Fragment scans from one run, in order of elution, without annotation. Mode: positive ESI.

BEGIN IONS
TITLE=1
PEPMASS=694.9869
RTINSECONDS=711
504.329 16
691.478 25
691.728 30
691.978 24
692.226 24
692.468 73
692.718 100
692.967 72
693.217 36
693.465 19
END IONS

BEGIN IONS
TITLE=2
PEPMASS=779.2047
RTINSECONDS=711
117.095 6
431.286 6
438.295 5
467.311 6
489.324 5
518.345 5
525.354 5
759.528 5
759.857 7
779.207 100
END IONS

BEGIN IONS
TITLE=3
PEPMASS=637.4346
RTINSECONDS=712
158.968 12
226.956 22
409.270 6
438.291 6
447.296 6
633.935 6
634.174 10
634.431 12
634.687 9
637.434 100
END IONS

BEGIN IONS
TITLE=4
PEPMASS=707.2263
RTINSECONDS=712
117.097 6
467.315 7
482.320 5
670.955 7
695.468 5
703.719 8
703.978 7
704.475 7
705.464 7
707.229 100
END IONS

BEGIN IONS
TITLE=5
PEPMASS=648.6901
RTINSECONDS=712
380.248 4
389.251 4
409.269 4
438.290 5
467.311 4
496.335 3
519.339 4
525.356 5
584.394 4
648.690 100
END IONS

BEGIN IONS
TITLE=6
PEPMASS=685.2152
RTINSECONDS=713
409.272 8
562.369 8
670.452 12
670.704 13
681.458 12
681.710 54
681.962 42
682.211 34
682.460 21
685.214 100
END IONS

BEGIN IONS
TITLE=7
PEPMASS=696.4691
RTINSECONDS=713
117.095 7
226.955 7
410.263 7
468.306 7
525.354 7
613.410 7
692.969 17
693.214 14
693.465 9
696.471 100
END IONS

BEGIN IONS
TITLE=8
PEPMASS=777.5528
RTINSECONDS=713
117.095 91
175.136 77
409.271 79
431.282 83
438.291 100
447.296 75
460.301 96
467.312 97
518.345 74
679.461 79
END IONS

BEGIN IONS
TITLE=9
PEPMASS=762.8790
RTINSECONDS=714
409.271 26
438.293 31
467.313 26
496.335 29
744.849 47
745.183 46
759.522 62
759.860 100
760.195 73
760.525 33
END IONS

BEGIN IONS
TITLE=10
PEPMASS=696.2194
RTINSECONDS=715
99.085 6
117.097 5
475.308 5
583.395 5
692.473 5
692.716 15
692.967 11
693.220 6
693.473 8
696.221 100
END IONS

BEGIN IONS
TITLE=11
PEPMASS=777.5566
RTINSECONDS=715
117.095 98
402.262 75
431.284 88
433.281 84
438.292 100
467.313 82
489.320 89
525.358 84
621.421 74
679.461 81
END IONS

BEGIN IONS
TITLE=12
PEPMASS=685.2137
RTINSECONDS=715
417.268 7
446.290 7
467.322 6
670.955 7
681.462 7
681.710 26
681.961 24
682.210 16
682.463 11
685.215 100
END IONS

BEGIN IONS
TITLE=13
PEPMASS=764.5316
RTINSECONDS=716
409.270 7
438.292 8
467.313 10
496.333 7
525.356 7
737.506 7
744.849 10
745.185 11
745.516 6
764.531 100
END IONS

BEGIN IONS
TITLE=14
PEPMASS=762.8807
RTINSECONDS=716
409.271 48
438.292 57
467.314 61
496.334 40
744.851 46
745.183 54
759.524 67
759.861 100
760.194 71
760.530 46
END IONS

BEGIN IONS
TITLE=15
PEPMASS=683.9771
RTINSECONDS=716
117.096 23
680.469 26
680.725 44
680.972 41
681.226 28
681.461 79
681.708 100
681.962 76
682.211 54
682.463 23
END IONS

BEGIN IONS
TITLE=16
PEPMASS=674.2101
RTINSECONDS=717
659.446 9
659.698 14
659.943 14
670.454 16
670.707 78
670.953 69
671.205 49
671.452 21
671.706 14
674.211 100
END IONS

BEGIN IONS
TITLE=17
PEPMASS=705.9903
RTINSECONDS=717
117.096 30
226.955 100
685.220 30
685.465 60
685.716 33
702.490 29
702.730 50
702.992 46
703.476 35
704.475 36
END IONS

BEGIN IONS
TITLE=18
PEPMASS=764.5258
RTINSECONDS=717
409.268 7
438.290 10
447.294 6
467.311 9
496.330 9
525.352 8
737.498 6
744.847 6
745.180 7
764.527 100
END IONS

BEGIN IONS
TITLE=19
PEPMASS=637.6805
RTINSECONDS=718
87.048 3
158.969 4
226.955 9
409.264 3
467.310 4
496.336 4
525.351 4
554.371 3
583.391 2
637.679 100
END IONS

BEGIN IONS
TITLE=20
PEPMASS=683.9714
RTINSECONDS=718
621.409 29
680.462 52
680.714 74
680.970 83
681.223 33
681.460 97
681.709 100
681.955 100
682.203 47
682.461 42
END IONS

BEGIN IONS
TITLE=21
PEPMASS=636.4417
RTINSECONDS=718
90.979 21
158.968 43
226.954 100
409.267 28
409.770 26
438.287 31
467.318 24
496.330 22
525.850 22
554.373 32
END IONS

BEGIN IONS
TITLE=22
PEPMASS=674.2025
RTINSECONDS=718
496.324 6
525.353 6
659.690 7
659.942 6
670.453 12
670.700 44
670.951 46
671.203 27
671.453 11
674.204 100
END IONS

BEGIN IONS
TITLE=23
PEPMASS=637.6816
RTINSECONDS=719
158.967 4
226.955 13
438.289 5
467.306 5
496.332 4
525.350 4
554.372 4
555.368 4
583.391 4
637.681 100
END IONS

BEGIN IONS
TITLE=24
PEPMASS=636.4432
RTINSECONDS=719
117.095 17
158.969 51
226.953 100
380.245 24
409.266 18
467.313 26
467.812 22
496.328 27
525.349 33
634.429 23
END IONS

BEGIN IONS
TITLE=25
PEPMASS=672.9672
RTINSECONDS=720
175.137 12
497.319 11
554.373 12
669.430 26
669.942 24
670.446 74
670.700 100
670.951 77
671.201 43
671.452 21
END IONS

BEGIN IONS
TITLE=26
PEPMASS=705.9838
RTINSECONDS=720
158.968 35
226.955 100
467.304 41
554.374 34
685.464 98
685.714 54
685.969 43
702.733 55
702.978 61
704.479 44
END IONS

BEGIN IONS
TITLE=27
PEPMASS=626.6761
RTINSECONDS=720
158.968 7
216.927 4
226.955 12
467.310 8
475.310 5
505.330 4
533.853 4
563.382 4
623.394 4
626.673 100
END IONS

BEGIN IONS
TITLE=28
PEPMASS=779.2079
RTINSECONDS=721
117.095 5
409.271 7
431.284 5
438.293 5
460.306 4
467.313 5
489.326 6
496.336 6
525.353 4
779.207 100
END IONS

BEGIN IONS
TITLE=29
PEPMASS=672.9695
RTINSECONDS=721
117.095 15
438.293 14
482.315 18
669.433 32
669.942 28
670.451 77
670.701 100
670.955 84
671.203 51
671.456 23
END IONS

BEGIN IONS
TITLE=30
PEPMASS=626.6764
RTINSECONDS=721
117.096 7
158.971 4
216.925 6
226.955 10
389.251 4
453.306 4
467.309 4
496.330 7
525.360 4
626.676 100
END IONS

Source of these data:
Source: Mus musculus
Acquired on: impact
Infection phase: post
Health: Chagas disease (infected)
Material: feces
Method: LC-MS C18 positive ESI, maXis Impact
Treatment: Trypanosoma cruzi infection (CL+Luc)
Extract: 50% methanol
Time: day 14 post-infection
Latitude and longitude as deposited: 32.84 N, 117.26 W
MassIVE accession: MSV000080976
